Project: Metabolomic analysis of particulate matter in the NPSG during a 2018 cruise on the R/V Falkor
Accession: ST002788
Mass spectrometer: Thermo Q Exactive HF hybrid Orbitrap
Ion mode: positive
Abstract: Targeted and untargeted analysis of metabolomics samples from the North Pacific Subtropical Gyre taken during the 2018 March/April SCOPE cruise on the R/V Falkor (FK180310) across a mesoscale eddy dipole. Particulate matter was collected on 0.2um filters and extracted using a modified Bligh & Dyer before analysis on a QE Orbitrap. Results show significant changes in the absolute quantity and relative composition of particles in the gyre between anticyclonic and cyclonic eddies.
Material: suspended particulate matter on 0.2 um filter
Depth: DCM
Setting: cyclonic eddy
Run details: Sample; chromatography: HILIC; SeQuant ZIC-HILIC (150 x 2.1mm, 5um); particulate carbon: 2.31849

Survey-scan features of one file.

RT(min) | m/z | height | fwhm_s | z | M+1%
7.59 | 283.907 | 2.1e5 | 27 | - | -
7.59 | 281.909 | 1.1e5 | 29 | - | -
7.59 | 288.862 | 7.8e4 | 33 | - | -
7.59 | 408.259 | 6.4e4 | 26 | - | -
7.59 | 157.028 | 5.7e4 | 37 | - | -
7.59 | 300.181 | 5.6e4 | 17 | - | -
7.59 | 167.047 | 5.5e4 | 17 | - | -
7.59 | 188.951 | 5.2e4 | 9 | - | -
7.59 | 228.131 | 4.9e4 | 13 | - | -
7.59 | 368.228 | 4.5e4 | 7 | - | -
7.60 | 241.960 | 2.3e5 | 33 | - | -
7.60 | 243.993 | 7.8e4 | 27 | - | -
7.60 | 172.181 | 6.7e4 | 81 | - | -
7.60 | 97.040 | 6.1e4 | 37 | - | -
7.60 | 105.045 | 5.9e4 | 21 | - | -
7.60 | 434.238 | 5.8e4 | 35 | - | -
7.60 | 182.024 | 5.7e4 | 26 | - | -
7.60 | 112.087 | 5.4e4 | 27 | - | -
7.60 | 149.060 | 5.4e4 | 36 | - | -
7.60 | 87.056 | 4.2e4 | 6 | - | -
7.62 | 167.067 | 8.0e4 | 72 | - | -
7.62 | 216.123 | 5.9e4 | 36 | - | -
7.62 | 230.175 | 4.9e4 | 22 | - | -
7.65 | 73.077 | 5.0e4 | 10 | - | -
7.66 | 175.112 | 7.0e4 | 84 | - | -
7.66 | 200.128 | 4.9e4 | 13 | - | -
7.68 | 95.050 | 9.7e4 | 44 | - | -
7.68 | 165.063 | 7.9e4 | 20 | - | -
7.68 | 283.973 | 7.7e4 | 32 | - | -
7.68 | 96.045 | 5.6e4 | 23 | - | -
7.68 | 378.249 | 5.4e4 | 7 | - | -
7.69 | 183.029 | 2.3e5 | 81 | - | -
7.69 | 146.081 | 2.3e5 | 71 | - | -
7.69 | 165.051 | 1.7e5 | 83 | - | -
7.69 | 182.077 | 1.6e5 | 93 | - | -
7.69 | 178.107 | 1.6e5 | 20 | - | -
7.69 | 225.021 | 1.5e5 | 85 | - | -
7.69 | 220.118 | 8.7e4 | 87 | - | -
7.69 | 187.108 | 7.8e4 | 17 | - | -
7.69 | 269.011 | 7.6e4 | 62 | - | -
7.69 | 198.089 | 6.4e4 | 14 | - | -
7.69 | 179.054 | 6.2e4 | 34 | - | -
7.69 | 244.191 | 6.1e4 | 33 | - | -
7.69 | 308.207 | 5.6e4 | 8 | - | -
7.69 | 285.030 | 5.4e4 | 14 | - | -
7.69 | 96.089 | 4.8e4 | 9 | - | -
7.71 | 186.113 | 2.4e5 | 111 | - | -
7.71 | 239.021 | 8.7e4 | 71 | - | -
7.71 | 88.040 | 5.7e4 | 22 | - | -
7.71 | 143.011 | 5.6e4 | 13 | - | -
7.71 | 221.117 | 5.5e4 | 24 | - | -
7.71 | 259.154 | 4.8e4 | 5 | - | -
7.72 | 83.015 | 8.2e4 | 77 | - | -
7.72 | 218.102 | 4.5e4 | 15 | - | -
7.74 | 129.102 | 2.5e5 | 195 | - | -
7.74 | 151.035 | 7.0e4 | 81 | - | -
7.74 | 281.138 | 4.9e4 | 14 | - | -
7.75 | 124.897 | 9.9e4 | 42 | - | -
7.75 | 152.074 | 9.5e4 | 15 | - | -
7.75 | 126.895 | 8.3e4 | 42 | - | -
7.79 | 75.100 | 7.7e4 | 36 | - | -
7.79 | 284.149 | 4.6e4 | 8 | - | -
7.80 | 161.063 | 2.4e5 | 16 | - | -
7.80 | 172.133 | 1.0e5 | 32 | - | -
7.80 | 188.092 | 5.6e4 | 28 | - | -
7.80 | 103.087 | 5.4e4 | 26 | - | -
7.82 | 176.092 | 9.4e4 | 21 | - | -
7.82 | 201.039 | 6.8e4 | 28 | - | -
7.82 | 167.047 | 5.7e4 | 22 | - | -
7.82 | 391.284 | 5.5e4 | 43 | - | -
7.82 | 331.175 | 5.1e4 | 7 | - | -
7.82 | 126.091 | 5.0e4 | 12 | - | -
7.82 | 274.201 | 5.0e4 | 10 | - | -
7.82 | 152.047 | 5.0e4 | 15 | - | -
7.82 | 273.170 | 4.7e4 | 8 | - | -
7.83 | 143.048 | 3.2e5 | 100 | - | -
7.83 | 100.025 | 2.3e5 | 96 | - | -
7.83 | 223.977 | 2.2e5 | 383 | - | -
7.83 | 190.144 | 1.6e5 | 13 | - | -
7.83 | 166.071 | 1.2e5 | 106 | - | -
7.83 | 126.041 | 1.1e5 | 109 | - | -
7.83 | 102.128 | 9.6e4 | 95 | - | -
7.83 | 84.012 | 8.5e4 | 110 | - | -
7.83 | 145.061 | 7.6e4 | 33 | - | -
7.83 | 130.050 | 6.9e4 | 29 | - | -
7.83 | 357.191 | 5.7e4 | 5 | - | -
7.83 | 330.191 | 5.6e4 | 11 | - | -
7.83 | 84.081 | 5.3e4 | 40 | - | -
7.83 | 116.002 | 5.2e4 | 19 | - | -
7.83 | 313.143 | 5.1e4 | 7 | - | -
7.83 | 203.091 | 5.0e4 | 12 | - | -
7.85 | 251.985 | 7.3e4 | 45 | - | -
7.85 | 182.094 | 7.0e4 | 11 | - | -
7.85 | 272.186 | 5.5e4 | 46 | - | -
7.86 | 283.283 | 5.1e4 | 24 | - | -
7.86 | 140.079 | 4.4e4 | 10 | - | -
7.88 | 290.269 | 5.3e4 | 11 | - | -
7.88 | 161.133 | 4.6e4 | 5 | - | -
7.89 | 241.003 | 5.2e4 | 19 | - | -
7.89 | 294.154 | 3.9e4 | 4 | - | -
7.91 | 87.056 | 4.8e4 | 16 | - | -
7.91 | 196.933 | 4.7e4 | 15 | - | -
7.92 | 240.023 | 1.2e5 | 35 | - | -
7.92 | 105.045 | 4.7e4 | 8 | - | -
7.92 | 117.102 | 4.4e4 | 8 | - | -
7.94 | 113.071 | 5.0e4 | 27 | - | -
7.95 | 198.997 | 1.6e5 | 34 | - | -
7.97 | 214.975 | 8.9e4 | 27 | - | -
7.97 | 198.930 | 6.8e4 | 36 | - | -
7.97 | 183.037 | 6.4e4 | 16 | - | -
7.97 | 167.143 | 4.4e4 | 16 | - | -
8.00 | 94.546 | 2.6e5 | 136 | - | -
8.02 | 229.154 | 1.1e5 | 18 | - | -
8.02 | 244.912 | 4.7e4 | 18 | - | -
8.03 | 148.043 | 1.4e5 | 14 | - | -
8.03 | 241.954 | 7.1e4 | 43 | - | -
8.03 | 242.021 | 7.1e4 | 48 | - | -
8.03 | 208.118 | 6.4e4 | 13 | - | -
8.03 | 273.170 | 4.9e4 | 19 | - | -
8.05 | 222.149 | 5.2e4 | 30 | - | -
8.05 | 268.154 | 4.5e4 | 15 | - | -
8.05 | 167.118 | 4.4e4 | 8 | - | -
8.05 | 151.042 | 4.3e4 | 6 | - | -
8.06 | 239.957 | 2.2e5 | 46 | - | -
8.06 | 237.959 | 1.6e5 | 36 | - | -
8.06 | 200.994 | 9.8e4 | 29 | - | -
8.06 | 138.103 | 4.5e4 | 15 | - | -
8.08 | 259.987 | 9.3e4 | 47 | - | -
8.08 | 184.105 | 4.3e4 | 11 | - | -
8.11 | 103.087 | 6.5e4 | 10 | - | -
8.11 | 85.077 | 5.3e4 | 16 | - | -
8.11 | 198.112 | 4.1e4 | 6 | - | -
8.11 | 152.047 | 4.1e4 | 5 | - | -
8.12 | 123.117 | 1.5e5 | 29 | - | -
8.12 | 338.217 | 5.0e4 | 14 | - | -
8.12 | 185.034 | 4.4e4 | 16 | - | -
8.12 | 207.102 | 4.3e4 | 13 | - | -
8.14 | 257.989 | 1.1e5 | 39 | - | -
8.14 | 335.876 | 6.7e4 | 27 | - | -
8.14 | 258.170 | 4.4e4 | 13 | - | -
8.15 | 167.154 | 5.8e4 | 140 | - | -
8.15 | 183.113 | 4.5e4 | 11 | - | -
8.15 | 161.033 | 4.2e4 | 15 | - | -
8.17 | 97.040 | 5.2e4 | 7 | - | -
8.17 | 139.087 | 4.5e4 | 7 | - | -
8.18 | 174.112 | 2.3e5 | 42 | - | -
8.18 | 182.081 | 1.9e5 | 22 | - | -
8.18 | 157.170 | 1.7e5 | 35 | - | -
8.18 | 134.081 | 1.0e5 | 51 | - | -
8.18 | 244.118 | 4.5e4 | 5 | - | -
8.20 | 94.546 | 2.5e5 | 14 | - | -
8.20 | 333.879 | 8.9e4 | 34 | - | -
8.20 | 251.933 | 5.6e4 | 15 | - | -
8.20 | 159.117 | 4.5e4 | 9 | - | -
8.20 | 99.980 | 4.3e4 | 8 | - | -
8.21 | 757.017 | 3.1e5 | 47 | - | -
8.21 | 759.013 | 2.8e5 | 46 | - | -
8.21 | 136.047 | 2.7e5 | 16 | - | -
8.21 | 133.101 | 5.3e4 | 41 | - | -
8.21 | 273.133 | 5.0e4 | 15 | - | -
8.21 | 84.081 | 4.5e4 | 19 | - | -
8.21 | 140.071 | 4.4e4 | 14 | - | -
8.23 | 88.040 | 5.2e4 | 43 | - | -
8.23 | 237.112 | 4.1e4 | 11 | - | -
8.26 | 63.027 | 1.8e5 | 15 | - | -
8.26 | 99.092 | 4.1e4 | 7 | - | -
8.27 | 100.040 | 1.3e5 | 15 | - | -
8.27 | 763.008 | 9.1e4 | 45 | - | -
8.27 | 182.059 | 8.8e4 | 14 | - | -
8.29 | 80.948 | 2.8e5 | 4 | - | -
8.29 | 178.123 | 1.1e5 | 79 | - | -
8.29 | 222.116 | 5.0e4 | 14 | - | -
8.30 | 160.133 | 2.0e5 | 17 | - | -
8.30 | 130.063 | 5.3e4 | 9 | - | -
8.30 | 101.079 | 4.4e4 | 10 | - | -
8.30 | 229.107 | 4.3e4 | 7 | - | -
8.30 | 147.047 | 4.1e4 | 15 | - | -
8.32 | 408.223 | 4.0e4 | 12 | - | -
8.33 | 755.020 | 2.5e5 | 47 | - | -
8.33 | 95.049 | 7.6e4 | 18 | - | -
8.33 | 157.987 | 4.5e4 | 7 | - | -
8.35 | 761.010 | 1.7e5 | 48 | - | -
8.35 | 185.034 | 5.3e4 | 16 | - | -
8.35 | 191.074 | 4.6e4 | 12 | - | -
8.36 | 753.022 | 1.1e5 | 43 | - | -
8.36 | 222.990 | 3.8e4 | 5 | - | -
8.38 | 126.041 | 4.5e4 | 9 | - | -
8.38 | 268.154 | 4.2e4 | 5 | - | -
8.39 | 290.269 | 4.8e4 | 12 | - | -
8.41 | 96.045 | 4.3e4 | 12 | - | -
8.44 | 242.223 | 1.1e5 | 22 | - | -
8.44 | 436.254 | 4.3e4 | 9 | - | -
8.46 | 161.033 | 4.6e4 | 10 | - | -
8.47 | 105.044 | 9.0e4 | 26 | - | -
8.47 | 383.997 | 8.1e4 | 44 | - | -
8.47 | 296.882 | 5.9e4 | 5 | - | -
8.47 | 187.108 | 5.9e4 | 25 | - | -
8.47 | 202.108 | 4.0e4 | 6 | - | -
8.49 | 382.000 | 7.5e4 | 44 | - | -
8.49 | 272.149 | 5.1e4 | 5 | - | -
